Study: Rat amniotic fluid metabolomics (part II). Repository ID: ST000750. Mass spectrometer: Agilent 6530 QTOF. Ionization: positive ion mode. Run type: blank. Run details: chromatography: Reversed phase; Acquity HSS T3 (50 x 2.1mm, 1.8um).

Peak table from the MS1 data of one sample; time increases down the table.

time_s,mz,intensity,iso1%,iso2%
1546,575.504,1.9e4,43,15
1546,689.512,1.4e4,50,14
1546,316.235,1.3e4,49,-
1546,780.556,5.1e3,-,-
1546,313.275,4.2e3,24,-
1546,649.437,3.5e3,58,55
1547,610.541,1.2e4,42,-
1547,618.503,8.2e3,15,-
1547,638.572,7.9e3,-,-
1547,677.468,6.4e3,51,16
1547,631.468,5.1e3,41,23
1547,624.557,4.7e3,46,-
1547,799.638,4.4e3,-,-
1547,639.562,4.2e3,-,-
1547,787.627,3.3e3,-,-
1547,782.574,6.2e3,-,-
1547,848.623,5.3e3,-,-
1547,127.981,4.9e3,-,-
1548,127.956,6.4e3,-,-
1548,781.568,3.5e3,-,-
1549,603.495,3.4e3,47,-
1549,894.613,6.0e3,-,-
1551,435.796,4.0e3,-,-
1551,813.112,3.4e3,-,-
1551,406.304,2.1e4,52,-
1551,141.964,5.7e3,-,-
1551,413.306,3.7e3,-,-
1552,426.793,2.3e4,54,-
1552,809.636,8.5e3,-,-
1552,896.588,3.4e3,-,-
1552,809.624,7.7e3,-,-
1552,904.600,4.4e3,58,-
1553,787.654,4.4e3,-,-
1553,886.625,5.7e3,55,-
1554,835.623,3.9e3,-,-
1555,185.108,3.6e3,-,-
1555,878.615,5.3e3,86,47
1556,419.311,2.4e4,50,-
1556,806.644,1.3e4,69,-
1556,428.297,5.0e3,65,-
